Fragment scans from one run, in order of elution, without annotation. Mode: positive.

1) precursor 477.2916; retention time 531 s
#mz;Int.
98.9830;100
111.1162;4
117.0905;4
119.0854;5
123.1169;5
144.9639;5
194.1077;6
211.1713;6
213.8282;4
253.0401;19
254.0466;5
267.1678;7
268.1742;7
295.2255;4
309.1019;12
328.1072;5
365.1624;8
367.1847;5
383.1829;8
435.3573;30
436.3676;10
475.2915;11

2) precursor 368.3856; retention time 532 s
#mz;Int.
97.0985;8
137.1003;7
163.1490;8
200.2038;5
233.1323;4
245.0748;6
349.3265;5
355.0613;6
368.3863;100

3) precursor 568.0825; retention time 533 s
#mz;Int.
117.0625;14
117.0918;64
135.0990;11
175.1276;12
176.1346;22
233.1702;30
280.2720;12
281.2940;24
281.9626;12
282.2802;95
283.2831;38
296.9119;11
299.2760;16
299.3040;13
309.3233;15
310.3106;69
311.3158;24
313.3268;11
327.3403;19
565.3981;11
565.5669;100
566.5633;99

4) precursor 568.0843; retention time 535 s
#mz;Int.
115.0795;6
117.0900;70
137.1053;10
146.1120;9
159.1368;6
175.1343;23
204.1549;19
233.1730;14
281.2930;20
282.2797;92
283.2553;8
283.2837;18
299.3039;22
300.3195;5
309.3275;17
310.3116;100
311.3119;16
327.3369;16
547.5441;5
548.5458;5
565.5692;89
566.5660;47

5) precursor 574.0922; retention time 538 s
#mz;Int.
99.0784;19
100.0786;11
101.0953;13
115.0743;14
117.0892;96
157.1247;15
175.1298;100
176.1342;11
186.1251;39
195.1525;16
215.1441;30
224.1806;10
233.1714;18
244.1661;28
273.1842;25
291.2144;51
313.1960;13
349.2620;12
429.2782;14
488.3403;13
563.3746;12
571.4268;11

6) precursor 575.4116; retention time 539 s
#mz;Int.
81.0297;10
99.0794;12
115.0743;14
117.0908;100
137.1079;14
175.1317;23
186.1227;24
207.1277;6
215.1452;20
222.1543;6
233.1736;29
240.8430;8
244.1696;8
273.1869;7
291.2184;13
320.2439;7
389.2428;11
487.3256;9
493.4218;6
505.3439;8
573.3696;11
575.4039;13

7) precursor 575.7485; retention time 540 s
#mz;Int.
81.0300;9
99.0781;14
101.0943;9
117.0894;100
118.0934;14
146.1159;16
166.1261;12
175.1316;54
186.1240;21
195.7991;11
215.1440;29
227.2011;10
233.1795;26
244.1620;13
256.1632;8
291.2194;12
371.2439;10
389.2603;11
448.3032;10
504.3101;8
564.3672;8
573.3574;12

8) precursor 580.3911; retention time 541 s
#mz;Int.
81.0289;19
99.0790;12
107.0836;10
108.0864;11
117.0878;42
186.1219;19
193.1885;12
215.1465;22
227.2009;21
244.1627;16
247.8287;16
255.2314;12
273.1918;10
282.2807;71
299.3080;11
310.3177;13
324.2899;17
341.3106;21
448.2309;10
563.5533;18
577.9294;12
580.3869;100

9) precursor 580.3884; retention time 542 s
#mz;Int.
87.0411;6
98.9827;5
115.0721;5
117.0872;10
186.1247;12
215.1554;5
227.1950;9
244.1692;5
247.8343;6
255.2303;9
296.2603;5
310.3101;10
324.1847;5
324.2865;6
341.3067;4
371.2393;6
411.2932;5
475.3991;5
487.3342;6
554.8667;5
578.4099;10
580.3904;100

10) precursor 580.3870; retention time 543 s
#mz;Int.
81.0279;28
117.0901;31
190.8974;17
195.1460;23
203.1338;16
215.1463;14
227.2021;14
255.2301;19
279.2811;14
280.2674;17
282.2772;48
283.2614;23
311.2989;21
313.2032;16
324.2879;21
325.2937;23
371.2428;14
401.3417;14
487.2980;18
495.3187;13
570.7748;14
580.3857;100

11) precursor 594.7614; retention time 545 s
#mz;Int.
81.0302;18
87.0438;19
95.8811;10
99.0800;21
108.0858;16
116.0796;10
117.0900;100
137.0983;10
145.0923;10
146.1119;21
175.1312;65
185.1168;15
186.1252;50
204.1591;16
233.1762;35
238.8500;10
255.1618;11
291.2217;19
310.3103;73
353.2695;10
401.7514;11
546.3705;11

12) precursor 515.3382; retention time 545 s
#mz;Int.
89.0604;20
98.9848;100
116.9577;26
149.0398;19
167.1411;23
169.0657;21
215.1361;19
256.2569;33
267.1735;57
313.2292;20
345.1695;24
351.2130;17
413.8095;18
426.6949;20
432.3584;33
435.3386;17
457.3481;27
495.8465;25
512.3455;16
512.4048;21
512.5223;24
513.4982;18

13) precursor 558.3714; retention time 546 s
#mz;Int.
84.0432;29
87.0421;41
124.0847;37
126.0636;19
190.9007;22
242.9460;12
250.1532;24
255.1634;15
255.2379;14
273.2575;14
287.2368;14
300.2797;14
419.2238;15
447.2852;13
474.3659;15
487.3836;17
504.3465;21
525.4393;15
539.2578;12
555.4269;18
556.3766;35
558.3756;100

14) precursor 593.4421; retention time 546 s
#mz;Int.
81.0301;13
87.0431;15
99.0801;13
115.0742;19
117.0895;100
146.1156;8
175.1334;42
186.1252;27
204.1559;18
215.1411;19
231.1574;8
233.1745;32
244.1692;14
262.1993;8
291.2248;11
310.3105;34
311.3151;11
331.2217;14
389.2565;8
487.3216;13
590.3965;21
591.3683;15

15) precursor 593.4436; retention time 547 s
#mz;Int.
81.0308;49
87.0422;21
99.0786;10
101.0941;12
117.0901;100
175.1304;93
176.1334;20
186.1249;46
195.1499;15
215.1460;33
216.1537;15
221.1556;18
227.1975;12
233.1741;79
244.1661;31
273.1850;21
291.2208;10
293.2038;13
310.3118;34
311.3133;22
349.2630;15
591.8563;10

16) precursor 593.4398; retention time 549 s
#mz;Int.
81.0307;21
87.0418;9
99.0797;16
115.0728;22
116.0775;9
117.0892;87
146.1124;17
157.1053;16
175.1333;100
186.1233;52
215.1450;26
233.1753;58
234.1835;12
244.1638;25
255.1551;18
273.1877;9
302.2033;10
309.3317;13
310.3116;17
311.3064;14
350.2558;9
371.2441;12

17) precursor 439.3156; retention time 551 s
#mz;Int.
80.9782;4
98.9838;100
99.1166;3
100.9887;19
116.9937;5
135.0770;4
173.0205;4
203.1285;8
229.0952;3
237.2196;3
364.1402;3
436.4167;4
437.1550;3
437.1869;5
437.2319;5

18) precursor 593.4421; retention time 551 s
#mz;Int.
81.0314;17
87.0444;10
99.0753;9
101.0956;11
115.0741;16
117.0900;100
157.1024;10
175.1331;62
176.1336;22
186.1233;13
195.8031;12
215.1449;30
216.1467;9
233.1742;32
234.1779;9
244.1633;12
270.7029;12
273.1850;9
291.2187;14
309.3230;10
310.3087;14
313.2037;11

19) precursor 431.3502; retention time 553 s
#mz;Int.
81.0698;4
90.9730;5
98.9828;100
116.9955;8
151.0740;5
152.0772;3
165.0912;5
166.0560;3
167.0684;12
191.1058;5
194.0817;3
198.9908;3
203.0887;3
207.0986;4
218.1228;3
221.1228;3
267.1707;5
368.2052;3
404.3661;3
429.2836;12
429.3307;5
431.3554;57

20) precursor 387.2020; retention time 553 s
#mz;Int.
151.1167;5
179.0912;4
233.1217;7
235.9186;5
341.1909;5
369.3156;6
385.2592;13
385.2971;9
385.3504;5
387.2025;100

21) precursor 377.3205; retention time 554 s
#mz;Int.
81.0629;11
83.0837;8
89.0612;10
125.1311;22
143.0895;10
157.0987;8
159.1199;19
172.1208;11
183.1152;10
213.1433;9
227.1939;18
251.1794;15
253.2008;16
257.0204;10
267.2007;10
283.0574;10
296.2453;10
333.2989;11
334.1215;8
373.2232;13
375.3025;8
377.3162;100

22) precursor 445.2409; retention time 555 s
#mz;Int.
111.1156;5
137.0566;4
149.0242;10
154.0625;6
160.1353;5
163.0536;5
173.1314;4
205.1864;4
209.1934;7
221.1013;7
224.9712;4
225.0743;4
357.0635;4
399.2234;14
400.2332;8
416.1663;4
426.2396;5
427.1940;5
429.3476;8
443.3038;24
443.3355;34
445.2405;100

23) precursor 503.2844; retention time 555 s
#mz;Int.
171.1163;8
193.1213;6
236.2073;7
268.9136;9
276.1191;9
311.1820;14
360.3223;8
417.3455;7
419.2148;6
457.2732;19
458.2920;8
483.3592;6
501.2563;8
501.3364;14
501.3803;6
503.2820;100

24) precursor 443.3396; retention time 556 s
#mz;Int.
97.0981;11
133.0866;17
149.0943;11
162.1111;9
165.0960;8
189.0861;8
191.0994;10
238.1964;8
266.9622;10
319.2579;7
341.1865;7
359.0355;7
429.0971;7
443.3376;100

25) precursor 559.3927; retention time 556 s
#mz;Int.
87.0448;12
98.9822;13
123.0886;14
124.0877;20
132.0921;12
137.1326;12
145.0854;17
218.1523;13
233.1795;10
260.1070;11
282.2872;18
311.2993;19
353.2317;14
360.0267;15
445.1370;12
473.2727;11
515.3207;13
556.5106;13
556.5513;15
557.4650;20
557.5282;17
559.3884;100

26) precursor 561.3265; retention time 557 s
#mz;Int.
83.0839;7
124.0852;17
163.1467;7
175.1320;10
195.0782;8
201.0895;8
202.8804;9
233.1799;8
281.2974;18
282.2784;100
299.3079;18
310.3115;76
327.3377;28
467.9458;8
472.9258;10
503.2598;9
558.5802;7
559.1890;8
559.3839;59
559.4650;18
559.5223;15
561.3289;59

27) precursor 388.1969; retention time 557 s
#mz;Int.
109.1014;29
184.1484;25
186.2151;12
206.1890;17
225.0425;15
283.1412;16
284.1539;22
341.1983;40
343.0572;15
343.7775;16
385.2584;14
386.1783;20
386.2617;46
388.1959;100

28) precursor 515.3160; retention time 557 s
#mz;Int.
84.0356;34
98.9809;100
99.0736;51
154.1098;47
171.1372;43
176.9611;26
190.8573;25
199.1669;51
209.1323;34
267.1776;36
283.2606;39
284.2679;35
285.2469;33
307.8568;42
373.0356;37
431.3283;35
467.3099;48
469.3172;49
512.3937;29
513.3884;63
513.4824;47
513.5311;40

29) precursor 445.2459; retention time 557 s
#mz;Int.
105.0684;4
124.1271;7
147.0630;4
149.0106;4
163.0369;4
201.1255;3
399.2412;5
400.2453;3
429.3896;6
433.3094;3
443.2931;18
443.3361;37
445.2401;100

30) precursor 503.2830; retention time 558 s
#mz;Int.
119.0808;5
121.0280;4
186.0957;4
223.1456;5
255.2369;4
261.2655;6
279.7890;4
291.1636;6
291.2212;6
311.2822;4
311.3095;7
314.1484;5
336.8269;5
353.2256;4
385.2541;6
399.2291;4
424.1609;6
457.2660;12
501.2979;5
501.3342;12
501.5123;4
503.2842;100

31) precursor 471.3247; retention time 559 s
#mz;Int.
95.0827;6
111.0801;8
117.0947;7
149.1362;7
193.0995;5
239.1532;5
275.0623;6
335.7987;8
363.1799;4
383.1631;4
384.7377;6
400.3926;7
408.3215;9
450.3961;5
456.4140;4
468.5447;5
471.3284;100

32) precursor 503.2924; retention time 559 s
#mz;Int.
117.0875;34
165.1618;54
175.1291;25
181.9547;34
182.1097;40
210.9218;57
339.3398;34
443.3290;25
457.2752;100
488.0634;37
496.8406;32
500.3318;26
501.3439;78
501.3758;44
501.5208;43

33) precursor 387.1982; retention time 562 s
#mz;Int.
125.0553;9
129.0522;11
151.1117;9
167.0523;9
192.2387;7
202.1611;6
207.8859;9
227.0836;11
241.1987;6
327.2217;6
339.2829;6
339.3416;20
341.2093;8
342.2010;6
385.2451;52
385.3419;10
387.1998;100

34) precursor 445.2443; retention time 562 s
#mz;Int.
90.9721;5
98.1048;5
107.9652;5
123.0075;10
137.0600;6
137.1071;8
147.0672;9
149.0172;5
193.1229;6
198.1029;5
255.1743;7
277.1380;5
311.2740;7
341.1944;13
368.3298;5
399.2260;9
400.2353;15
402.0667;5
425.1921;5
443.1897;10
443.3329;73
445.2406;100

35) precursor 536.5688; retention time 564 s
#mz;Int.
98.9878;10
102.0684;6
198.9083;13
206.8770;8
222.1092;7
236.2337;7
250.2556;7
251.0492;9
280.9332;8
282.2768;100
283.2817;8
284.2908;13
285.0056;10
299.0655;7
299.3105;25
312.9578;7
355.0663;9
487.3535;6
533.3296;15
534.2611;6
534.3898;8
536.5745;88

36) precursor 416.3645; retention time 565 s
#mz;Int.
89.0626;1
103.0967;2
119.0822;2
130.8268;2
133.0623;1
135.0817;2
149.0982;2
150.0673;10
151.0738;38
152.0776;12
163.0753;2
165.0887;3
177.0907;3
191.1062;13
192.1104;4
205.1177;6
219.1400;2
251.1524;1
254.9493;2
387.3365;2
398.3583;1
416.3649;100

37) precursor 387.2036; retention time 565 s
#mz;Int.
83.0824;4
90.9757;3
97.0643;12
109.0665;4
109.1016;4
127.0784;3
157.0984;3
241.1931;3
283.1471;8
283.1731;4
284.8183;5
339.3460;3
341.1793;3
363.8108;6
371.2286;4
385.2609;25
385.3385;8
387.2002;100

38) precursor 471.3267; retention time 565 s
#mz;Int.
87.0449;10
118.0859;7
161.1329;4
167.0471;9
189.0733;8
334.1957;6
348.2794;7
433.2947;6
457.1882;6
468.3352;7
468.4086;11
469.2493;5
471.3296;100

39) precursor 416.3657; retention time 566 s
#mz;Int.
80.9137;2
80.9445;3
81.0686;2
119.0823;3
129.0678;2
135.0723;3
138.0682;2
150.0690;9
151.0760;39
152.0754;3
159.0808;2
164.0836;4
173.1199;2
177.0906;4
178.0990;2
191.1069;10
192.1104;4
205.1210;3
206.1331;2
207.1280;2
219.1375;1
416.3627;100

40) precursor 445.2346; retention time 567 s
#mz;Int.
90.9763;7
110.0325;4
135.1174;4
160.0398;5
177.0841;6
190.8968;4
191.9011;4
194.0941;8
223.0646;5
225.0430;5
249.1308;4
337.1643;5
341.1958;5
342.2088;5
399.2341;12
399.8587;5
420.2914;4
443.2261;9
443.2967;18
443.3315;35
445.2379;100

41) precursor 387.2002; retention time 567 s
#mz;Int.
115.0939;6
122.1077;7
129.9674;11
149.0444;5
186.0268;6
209.0121;5
220.1362;10
234.2276;8
269.2162;5
278.9867;11
283.1540;6
287.1049;8
326.1306;5
332.1806;9
340.3578;6
341.1879;12
342.1981;7
371.2045;5
384.3160;5
385.2556;29
385.2915;8
387.2016;100

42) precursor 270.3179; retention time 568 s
#mz;Int.
83.0852;9
145.0328;8
148.0835;6
156.1372;9
231.1308;7
270.3155;100

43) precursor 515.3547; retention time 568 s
#mz;Int.
84.0442;11
95.0861;5
112.1188;6
149.0453;7
167.0672;5
182.8717;6
190.8986;10
257.2647;10
258.2712;5
285.2999;5
293.2094;7
318.2954;5
345.1548;6
369.2196;7
453.3761;5
469.3193;7
499.5083;6
510.0513;5
512.5103;11
513.3319;5
513.5034;13
515.3571;100

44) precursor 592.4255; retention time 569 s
#mz;Int.
81.0326;12
117.0948;16
147.0637;12
162.9106;12
199.1518;14
227.2004;25
228.1989;12
247.1701;15
255.2342;19
267.0181;16
283.2699;15
309.3372;21
310.3101;100
311.3138;40
327.3348;25
349.1523;12
386.3054;13
531.3946;15
588.9581;14
589.4005;17
589.8719;12
590.2891;16

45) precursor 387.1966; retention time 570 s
#mz;Int.
83.0825;4
89.0643;9
124.1230;4
137.1370;6
185.8905;6
190.9030;3
202.1127;4
283.1523;6
322.3242;4
339.3506;4
341.1923;7
342.1796;4
343.2195;8
353.1609;5
367.3520;6
370.3157;3
371.2341;4
385.1730;4
385.2104;6
385.2614;44
385.3379;3
387.1964;100

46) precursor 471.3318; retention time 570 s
#mz;Int.
81.0713;12
89.0567;5
159.1176;5
206.8742;5
304.1490;6
304.9958;6
307.1045;5
314.1751;6
363.1624;5
363.2330;5
367.2737;5
383.8953;4
435.3629;6
451.3657;5
469.2127;5
469.2989;4
469.3611;7
471.3256;100

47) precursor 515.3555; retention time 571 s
#mz;Int.
84.0423;16
110.0685;5
136.1270;7
147.0986;5
160.1083;7
171.1443;7
178.8835;5
203.8062;5
256.1866;6
263.1172;5
270.2353;5
287.1696;7
290.8308;5
308.8340;5
385.8621;8
404.2761;5
421.8436;5
469.2960;6
495.3844;7
508.0624;5
512.4987;7
515.3562;100

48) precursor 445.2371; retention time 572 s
#mz;Int.
101.0952;4
107.9680;11
121.0981;3
157.0978;3
203.1637;3
217.1268;4
223.0352;4
275.8759;3
341.3210;3
347.8732;5
349.2714;5
398.3526;5
399.2385;13
400.2321;4
400.7855;3
426.2952;4
429.2449;3
443.2455;8
443.3019;28
443.3347;29
443.3822;5
445.2390;100

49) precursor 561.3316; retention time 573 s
#mz;Int.
109.0926;6
124.0820;11
164.1060;6
203.1266;6
236.2305;6
242.1628;6
242.2921;8
282.2751;23
283.2436;7
283.2881;6
285.2763;6
299.3028;12
309.3257;12
310.3123;44
514.3798;6
515.3184;16
516.3234;12
525.4672;7
559.3776;97
559.5029;20
559.5578;12
561.3238;100

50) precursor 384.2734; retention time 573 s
#mz;Int.
85.1014;14
95.0897;19
116.9739;12
121.0285;16
125.1310;18
211.1948;17
263.1584;12
321.3185;25
330.3286;16
338.3401;100
382.2450;19
382.2871;15
382.4052;22

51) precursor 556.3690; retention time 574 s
#mz;Int.
87.0438;57
88.0423;32
124.0844;79
133.0841;73
138.1177;35
157.1188;31
203.1331;29
235.1665;30
264.1747;30
271.1489;45
284.2891;28
312.2540;66
339.1821;27
387.1690;28
475.2958;34
536.2476;34
553.3408;100
553.8434;45
553.8814;51
554.3249;37
554.4178;67
554.5709;38

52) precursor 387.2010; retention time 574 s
#mz;Int.
151.1103;5
183.0636;4
183.1552;4
207.0362;5
227.2074;3
233.1872;3
283.1556;5
341.1950;12
385.2057;4
385.2560;26
385.3028;10
387.1959;100

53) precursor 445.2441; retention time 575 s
#mz;Int.
95.0826;7
107.9696;6
163.1486;6
193.0816;4
274.9285;3
295.1875;3
300.1627;3
341.1610;4
353.2292;4
399.2313;4
427.3569;5
438.7930;4
442.3967;4
443.2130;4
443.3372;46
445.2387;100

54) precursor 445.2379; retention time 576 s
#mz;Int.
80.0388;7
90.9756;5
107.9649;18
232.1655;5
233.1599;6
280.1235;5
399.2390;19
400.2457;5
407.4800;13
442.7206;8
443.2951;20
443.3317;24
445.2393;100

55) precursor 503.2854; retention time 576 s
#mz;Int.
165.9232;6
250.8759;5
297.1707;11
337.1116;5
337.2380;6
365.1617;9
399.2442;7
403.2489;7
411.1165;7
457.2562;7
460.2736;9
462.8717;6
465.4082;5
477.4040;5
477.8199;7
500.9733;5
501.2368;12
501.3544;22
503.2871;100

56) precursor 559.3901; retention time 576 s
#mz;Int.
87.0428;17
124.0851;14
125.0806;6
139.0745;6
185.1140;7
198.0829;7
204.1354;7
251.0426;6
253.1405;6
275.1028;6
277.2148;7
291.1941;7
308.8305;6
379.9440;7
433.4177;9
449.2975;8
485.2336;9
486.1583;8
545.3665;6
556.3572;11
557.3517;9
559.3849;100

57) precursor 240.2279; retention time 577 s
#mz;Int.
97.0977;23
111.0987;31
114.0542;18
170.0962;19
183.1039;16
238.2131;27
240.2294;100

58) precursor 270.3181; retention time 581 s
#mz;Int.
85.1012;7
86.0955;9
135.0053;9
153.0602;6
156.0114;7
211.1140;8
270.3156;100

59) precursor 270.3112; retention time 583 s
#mz;Int.
108.0431;7
112.1203;10
186.0969;11
230.1423;5
270.3132;100

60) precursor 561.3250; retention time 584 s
#mz;Int.
87.0453;6
99.0808;5
135.0024;5
155.0939;5
184.8931;5
198.0236;6
226.9512;6
227.1912;6
282.2821;14
298.2657;5
305.1747;5
310.2475;6
310.3109;20
336.3615;9
395.2266;5
442.2896;5
457.2782;11
515.3143;8
557.2514;6
559.3841;100
559.5139;29
561.3280;70

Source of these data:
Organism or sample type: Homo sapiens
Instrument: maXis
Study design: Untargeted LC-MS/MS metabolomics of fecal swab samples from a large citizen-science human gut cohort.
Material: feces
Clinical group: unhealthy (not otherwise specified)
Extract: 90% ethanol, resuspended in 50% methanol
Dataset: AmericanGut3K dataset
Accession: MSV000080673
